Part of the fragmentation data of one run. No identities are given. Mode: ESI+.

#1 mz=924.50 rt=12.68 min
917.374 217
915.918 309
915.478 178
914.813 199
914.709 399
914.546 254
913.477 249
913.289 366
912.805 311
912.038 999
911.589 247
911.357 375
910.780 891
910.516 446
910.212 262
909.489 815
909.339 296
909.258 223
909.178 180
908.920 189
908.151 494
908.025 328

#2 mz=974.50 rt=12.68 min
972.863 158
972.756 356
972.402 261
972.220 653
972.075 841
971.928 190
971.855 177
971.785 184
971.598 230
971.491 301
971.342 407
970.720 999
970.580 282
970.512 138
970.460 192
970.339 169
970.136 147
969.325 243
969.173 327
969.037 138
968.943 156
967.521 168

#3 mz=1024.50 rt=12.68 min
1014.043 425
1012.549 567
1011.761 370
1011.120 581
1010.938 448
1009.728 604
1009.614 513
1009.475 420
1008.958 650
1008.473 472
1008.299 944
1008.174 885
1007.963 585
1007.507 626
1007.372 540
1007.073 393
1006.902 597
1006.813 383
1006.720 762
1005.471 374
1005.321 999
1005.107 825

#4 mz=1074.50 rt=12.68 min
1054.619 421
1053.107 390
1052.978 626
1052.350 416
1051.969 412
1051.760 419
1051.573 999
1051.433 497
1051.281 561

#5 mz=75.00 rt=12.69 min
69.045 279
61.029 140
60.079 61
60.050 78
59.049 999
54.043 101
53.038 90
53.003 221
51.022 48

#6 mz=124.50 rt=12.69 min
122.093 233
121.026 270
119.088 111
118.086 999
109.067 123
108.080 158
93.056 236
91.053 234
84.959 171
77.037 200
74.065 115
73.064 173
72.080 136
70.063 170
69.068 140
66.033 124
65.037 416
59.070 236
59.048 527
58.064 654
56.048 126
55.052 213

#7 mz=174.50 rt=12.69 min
170.099 337
163.075 999
163.039 519
162.104 333
159.064 348
156.080 367
155.079 403
153.056 783
152.048 602
149.025 873
139.036 460
135.044 758
125.080 506
121.029 430
115.050 313
112.891 399
105.069 384
105.035 301
95.084 396
84.957 330
79.052 449
77.037 386

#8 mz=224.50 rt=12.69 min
205.159 50
182.089 217
181.086 999
163.076 106
153.054 56
149.024 45
139.039 70

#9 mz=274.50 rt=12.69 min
270.283 40
263.091 43
223.096 157
219.173 108
217.106 46
205.089 66
185.082 106
181.086 203
163.074 64
150.029 87
149.024 999
143.036 93
129.018 55
121.030 53

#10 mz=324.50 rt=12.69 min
320.298 215
317.107 174
317.020 185
316.242 290
315.128 999
314.230 242
301.151 209
301.050 171
299.139 418
297.119 141
293.174 234
287.131 251
275.096 144
257.176 245
251.003 147
243.152 136
241.208 152
212.186 143
211.130 205
145.066 138
112.893 175
85.027 178

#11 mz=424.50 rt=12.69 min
416.303 60
415.305 296
415.224 46
414.300 999
413.245 62
411.293 65
407.233 43
405.250 43
399.214 51
373.277 87
356.269 62
355.261 155
340.272 67
339.268 175
321.259 107
265.187 56
243.196 44
215.175 63
201.163 70
185.127 52
161.134 55
159.116 50

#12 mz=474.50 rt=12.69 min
472.301 789
465.277 167
464.275 810
463.262 310
460.298 189
451.337 160
450.320 216
446.123 295
445.114 450
433.319 162
432.312 239
431.081 156
430.293 156
430.098 207
429.089 400
415.305 482
414.295 999
412.285 207
343.021 189
342.016 164
341.017 453
339.267 278

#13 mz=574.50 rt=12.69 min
569.238 619
567.311 951
566.336 446
563.253 978
562.270 444
561.294 893
560.237 921
559.351 474
557.362 497
557.231 890
555.242 973
554.335 695
553.244 999
551.509 579
551.266 607
531.235 540
527.192 484
391.281 653
374.284 525
354.977 511
347.224 879
299.136 691

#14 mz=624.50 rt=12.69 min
618.303 189
615.236 223
613.322 263
612.180 588
611.191 608
610.190 999
609.313 182
607.288 309
605.267 316
601.267 275
450.326 243
433.311 199
432.308 216
414.304 350
400.983 170
399.321 262
381.313 304
356.073 227
355.072 853
299.140 189
281.051 270
267.001 188

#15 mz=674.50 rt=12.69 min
668.347 391
667.337 999
667.228 229
665.251 662
664.301 407
660.355 209
657.257 199
651.334 301
647.239 260
629.223 416
587.219 169
530.208 207
529.205 692
512.198 185
511.200 380
491.318 231
461.155 277
443.140 310
333.103 307
315.131 274
315.095 438
299.141 198

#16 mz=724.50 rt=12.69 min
722.227 205
721.208 484
720.384 154
720.236 232
719.374 173
719.245 226
717.403 175
705.213 161
705.145 143
704.212 412
703.204 999
500.114 186
499.112 657
245.075 136
159.091 364
136.075 144
130.064 159
129.101 292
120.080 377
86.096 288
84.079 133
70.064 158

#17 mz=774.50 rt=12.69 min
765.421 401
764.897 252
764.408 366
763.922 291
763.398 386
763.207 326
762.906 612
762.159 360
760.416 330
759.439 266
750.431 274
719.380 485
683.866 239
674.873 293
655.385 284
217.082 340
159.093 895
130.062 336
129.103 755
120.081 999
86.097 712
70.066 354

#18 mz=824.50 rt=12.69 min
818.930 371
815.424 382
811.426 419
809.004 551
808.329 348
808.087 362
807.428 418
806.809 499
806.670 701
806.395 360
805.822 427
805.567 369
804.461 503
783.916 359
763.398 538
762.903 487
159.094 850
130.062 396
129.103 745
120.082 999
86.097 618
70.066 424

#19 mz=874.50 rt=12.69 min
864.245 349
863.986 412
861.151 337
860.474 449
859.444 447
858.863 336
857.993 483
857.679 326
856.971 438
856.742 584
856.456 443
856.211 395
855.770 324
855.599 999
854.410 846
854.302 539
854.191 396
853.127 348
159.094 440
129.103 341
120.082 472
86.097 333

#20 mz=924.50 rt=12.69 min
915.459 221
914.738 265
914.560 495
913.566 206
913.487 160
913.395 332
913.245 290
912.935 163
912.161 294
912.044 420
911.873 435
911.520 282
910.953 265
910.726 747
910.419 209
910.218 174
909.401 999
908.920 191
908.754 243
908.178 361
908.018 262
906.697 296

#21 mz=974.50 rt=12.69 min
972.947 477
972.857 420
972.779 278
972.660 284
972.519 247
972.187 716
972.025 999
971.833 380
971.483 555
971.291 265
970.741 841
970.597 773
970.490 859
969.974 213
969.371 226
969.255 237
969.169 174
968.985 247
968.618 244
967.517 177

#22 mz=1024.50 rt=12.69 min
1012.554 345
1012.374 187
1011.193 195
1011.094 267
1010.925 322
1010.342 186
1009.796 347
1009.670 291
1009.535 333
1009.136 247
1008.928 221
1008.211 999
1007.950 236
1007.693 277
1007.520 299
1006.959 353
1006.765 698
1006.259 195
1005.388 269
1005.276 469
1005.076 211
1003.725 212

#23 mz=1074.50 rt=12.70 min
1054.819 441
1053.028 473
1052.924 414
1052.427 587
1052.212 609
1051.748 476
1051.471 675
1051.307 537
1051.137 409
1050.763 999

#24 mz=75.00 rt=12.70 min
72.080 50
72.042 50
69.045 99
61.040 139
59.049 999
55.054 45
53.002 130

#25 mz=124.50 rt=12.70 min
122.098 153
121.030 291
119.085 110
118.086 999
114.091 148
114.061 107
109.009 157
93.055 230
91.053 264
89.057 94
84.959 162
83.086 103
77.037 232
73.065 355
72.080 235
67.057 186
65.038 376
60.046 155
59.070 194
59.049 436
58.064 781
55.053 130

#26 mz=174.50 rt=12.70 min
171.103 327
170.099 687
169.074 519
163.075 610
163.038 354
162.113 272
161.102 397
155.110 248
153.062 247
152.060 679
149.024 999
145.060 257
139.039 325
135.098 638
135.045 439
133.064 290
130.066 713
123.117 252
117.065 435
105.072 296
105.034 361
84.960 279

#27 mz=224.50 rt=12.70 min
205.162 58
182.090 139
181.087 999
163.077 94
153.056 60
149.025 48
139.040 63

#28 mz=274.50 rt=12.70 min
270.280 48
223.096 92
219.173 98
217.107 51
205.085 54
185.081 72
181.085 193
163.074 48
150.027 114
149.023 999
143.034 103
121.029 52

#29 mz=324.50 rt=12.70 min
321.138 148
320.289 245
319.139 148
317.094 157
317.026 262
316.251 445
316.145 201
315.135 999
315.088 226
314.238 269
305.081 179
303.174 349
301.146 185
301.050 144
295.183 285
283.104 172
275.106 154
267.178 143
243.111 153
219.055 297
163.109 149
112.896 198

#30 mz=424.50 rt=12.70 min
416.312 43
415.301 242
415.243 66
414.302 999
413.221 76
412.954 53
410.202 43
409.190 65
374.282 49
373.274 111
355.266 167
340.275 68
339.270 141
337.248 43
321.260 148
319.237 48
297.250 67
215.179 64
201.163 58
185.118 135
175.144 53
161.131 47

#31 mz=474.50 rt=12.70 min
472.304 533
464.283 696
450.317 111
447.117 188
446.125 139
445.121 435
433.323 98
432.313 168
430.089 139
429.094 199
415.304 221
414.300 999
412.293 127
342.028 144
341.019 395
340.275 113
339.264 161
321.262 102
281.053 107
221.085 113
201.161 122
147.067 116

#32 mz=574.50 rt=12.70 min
569.296 492
568.340 604
568.200 399
565.284 453
565.176 643
563.286 377
561.415 490
561.237 999
560.233 754
559.225 453
558.263 452
557.322 357
555.275 469
554.315 486
553.237 543
551.248 710
545.261 480
517.223 470
391.283 552
355.263 632
347.222 550
317.019 425

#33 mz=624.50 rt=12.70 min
622.347 205
619.348 207
615.247 168
613.321 222
612.400 151
612.188 399
611.186 389
610.185 999
607.300 377
605.270 193
575.371 178
450.330 157
432.311 318
415.308 219
414.304 245
399.330 188
381.313 205
357.070 153
356.076 297
355.069 515
299.139 238
221.084 166

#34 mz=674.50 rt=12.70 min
670.385 195
670.231 246
668.352 479
667.344 959
666.252 378
665.323 239
665.245 752
664.320 603
657.342 238
655.329 200
648.231 192
647.241 422
629.227 368
530.215 332
529.211 999
511.199 540
488.280 204
461.160 289
333.111 316
315.134 331
315.101 332
299.139 346

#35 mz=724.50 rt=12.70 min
722.741 144
722.222 188
721.235 201
719.393 229
719.236 229
717.390 171
711.378 154
705.367 154
705.224 194
704.386 166
704.207 267
703.196 999
675.359 142
654.358 140
499.111 739
217.083 189
159.093 590
130.062 150
129.103 379
120.082 458
86.097 277
70.066 236

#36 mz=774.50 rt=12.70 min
767.406 268
765.392 374
764.419 267
764.270 249
763.399 555
762.893 573
762.400 229
762.123 507
760.949 262
760.216 286
749.368 214
746.394 221
719.386 244
704.381 315
217.083 297
159.091 790
130.064 334
129.103 602
120.081 999
110.071 213
86.097 534
70.066 375

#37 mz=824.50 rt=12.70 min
811.444 336
810.224 374
809.026 357
808.753 477
808.443 339
808.181 322
807.919 999
806.816 477
806.662 549
806.330 601
805.720 354
804.491 309
763.406 420
762.911 536
684.368 308
683.869 323
217.085 392
159.094 921
129.103 856
120.082 888
86.097 608
70.066 460

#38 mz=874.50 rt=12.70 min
864.247 415
863.985 390
860.462 410
859.410 650
859.217 741
858.068 435
857.912 375
857.490 576
856.907 777
856.818 433
856.667 495
855.638 764
855.488 999
854.963 512
854.436 436
854.349 726
854.222 614
853.061 442
159.093 458
129.103 478
120.082 461
86.097 393

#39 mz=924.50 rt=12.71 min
917.248 357
915.950 362
914.565 424
913.456 509
913.330 726
913.135 325
912.670 433
912.203 324
912.034 999
911.500 420
910.988 331
910.817 732
910.611 534
910.514 365
910.187 376
909.580 393
909.431 961
909.266 543
908.775 362
908.132 424
908.009 571
906.727 478

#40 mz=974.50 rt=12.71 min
972.919 304
972.779 651
972.659 172
972.319 329
972.214 578
972.062 999
971.904 300
971.535 410
971.435 164
971.351 234
970.735 413
970.595 924
970.455 209
970.376 189
970.248 182
970.040 161
969.929 173
969.563 173
969.125 256
968.997 182
968.442 181

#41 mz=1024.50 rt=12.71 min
1015.254 232
1013.801 227
1012.476 365
1012.298 229
1011.997 257
1011.301 293
1011.180 344
1011.042 284
1010.518 253
1009.746 545
1009.531 484
1008.851 389
1008.256 872
1007.986 260
1007.781 247
1007.558 445
1006.884 393
1006.745 640
1006.091 537
1005.303 999
1005.066 290
1003.707 282

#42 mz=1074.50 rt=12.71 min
1054.590 699
1053.854 763
1053.638 920
1052.979 792
1052.399 949
1051.588 814
1050.961 999

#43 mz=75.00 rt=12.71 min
69.045 117
67.053 58
60.049 91
59.049 999
53.035 46
53.002 80

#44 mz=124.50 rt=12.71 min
122.098 263
122.065 119
121.030 464
120.081 165
118.086 999
114.091 266
113.064 173
109.064 157
109.014 247
108.083 101
94.065 94
93.033 94
91.053 144
84.960 99
80.051 96
73.066 167
72.081 120
65.040 96
59.074 100
59.049 472
58.066 401
55.054 160

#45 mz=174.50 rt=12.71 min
171.147 338
170.095 339
168.136 351
163.075 628
163.036 383
153.063 371
151.095 368
149.023 999
139.039 370
135.104 333
135.044 619
133.063 299
121.065 437
121.030 526
115.054 278
114.892 321
109.067 399
107.089 311
105.069 336
105.031 308
93.064 277
77.040 395

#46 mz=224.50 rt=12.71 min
205.157 52
182.089 138
181.086 999
163.076 120
153.056 44
149.023 66
139.039 70

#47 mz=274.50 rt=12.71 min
223.094 94
219.172 85
217.106 72
205.085 78
185.078 93
181.084 165
163.073 62
150.025 110
149.021 999
143.031 90
129.016 46

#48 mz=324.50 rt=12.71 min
320.293 332
316.247 294
316.148 216
315.242 225
315.131 999
315.084 204
314.229 249
313.166 227
311.210 269
311.141 201
307.242 200
301.161 242
300.133 266
299.136 775
283.185 313
251.155 222
247.115 202
219.055 294
215.129 225
203.172 254
114.890 206
112.893 218

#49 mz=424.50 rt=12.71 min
420.276 65
416.308 88
415.303 229
415.258 65
414.301 999
412.942 65
411.284 58
411.189 77
410.163 129
409.187 100
405.271 71
405.195 64
402.073 108
373.278 117
369.112 64
355.262 93
341.023 85
339.271 176
321.258 80
238.144 59
149.133 86
149.021 80

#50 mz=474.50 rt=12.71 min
472.307 427
470.254 227
466.319 175
465.284 462
464.284 999
463.263 252
461.240 169
455.217 183
446.126 222
445.122 349
432.306 164
430.092 209
429.094 400
416.313 161
415.308 381
414.298 941
342.027 151
341.019 684
339.275 212
321.263 248
221.085 160
147.065 217

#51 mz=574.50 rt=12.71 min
567.295 943
563.317 395
563.249 999
561.488 604
561.297 787
561.244 866
560.239 865
559.481 468
559.297 756
557.368 416
553.317 417
552.503 391
551.356 545
551.306 571
550.367 390
528.254 404
527.213 404
391.277 700
374.235 450
357.274 397
355.272 416
338.999 448

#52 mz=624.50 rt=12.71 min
621.360 282
619.347 549
618.400 229
613.199 229
612.182 685
611.180 999
610.189 968
609.388 386
607.266 403
450.322 227
432.317 347
415.306 412
414.304 514
399.326 270
381.314 229
371.196 239
357.072 282
356.070 355
355.068 940
299.134 369
281.052 339
266.998 279

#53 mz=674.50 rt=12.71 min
671.415 280
668.349 381
667.339 999
666.296 455
665.257 811
664.311 703
659.239 262
657.229 295
647.238 391
630.231 265
629.230 643
587.213 248
530.214 398
529.209 971
511.206 507
461.165 296
444.151 244
443.150 560
333.109 462
315.138 362
315.099 504
299.145 277

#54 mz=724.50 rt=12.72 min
722.245 203
721.214 420
720.249 255
719.367 254
719.220 184
708.905 240
706.133 175
704.203 277
703.199 999
696.382 211
684.368 191
657.371 169
647.845 229
515.107 194
499.107 597
245.077 212
159.091 428
130.064 206
129.099 301
120.079 399
86.096 315
70.064 197

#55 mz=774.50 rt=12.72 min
772.923 248
766.424 305
765.474 228
764.905 290
763.908 332
763.394 540
762.905 542
719.383 232
684.377 270
683.872 291
678.337 207
675.364 246
245.079 215
217.084 330
159.093 899
136.076 263
130.065 310
129.104 687
120.082 999
102.055 233
86.096 654
70.066 494

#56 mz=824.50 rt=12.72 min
811.404 429
810.193 449
810.064 360
808.068 537
807.921 502
806.864 999
806.634 429
805.601 507
805.449 556
804.380 610
802.441 381
783.420 353
763.400 706
762.907 639
683.864 391
217.082 356
159.093 883
130.065 460
129.103 910
120.081 966
86.097 781
70.066 547

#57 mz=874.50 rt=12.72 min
860.175 465
859.309 508
857.953 674
857.423 451
856.887 474
856.805 568
856.713 524
856.497 502
856.286 639
855.639 751
855.559 920
855.483 454
855.168 466
854.965 686
854.390 915
854.241 465
853.801 482
853.168 999
159.095 622
129.104 603
120.081 664
86.097 481

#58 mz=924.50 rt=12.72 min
919.183 248
914.638 414
914.493 370
913.991 271
913.452 498
913.312 781
912.198 316
912.032 999
911.743 331
911.483 445
910.897 377
910.773 612
910.462 249
910.279 308
910.167 269
910.046 280
909.449 990
909.282 822
908.232 341
908.136 241
908.046 339
907.914 337

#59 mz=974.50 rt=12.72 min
974.497 363
972.917 539
972.810 321
972.647 329
972.483 266
972.271 456
972.194 346
972.097 747
971.975 768
971.792 297
971.648 357
971.430 358
971.023 266
970.816 458
970.756 293
970.650 817
970.520 999
970.180 416
969.403 391
969.234 291
969.144 237

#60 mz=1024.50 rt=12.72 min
1015.403 276
1014.035 310
1013.881 201
1013.617 200
1011.932 299
1011.215 286
1011.027 583
1010.384 244
1009.641 477
1009.018 299
1008.340 214
1008.162 530
1007.983 256
1007.560 389
1006.799 999
1006.553 252
1006.198 186
1006.061 199
1005.358 207
1005.227 325
1005.124 248
1003.677 216

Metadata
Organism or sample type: Homo sapiens
Instrument: TripleTOF 5600+
Material: serum
Clinical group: NASH with hepatocellular carcinoma
Method: SWATH positive mode
Title: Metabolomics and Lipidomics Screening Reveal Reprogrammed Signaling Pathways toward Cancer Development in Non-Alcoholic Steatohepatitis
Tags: NASH, HCC, Cancer, Metabolomics
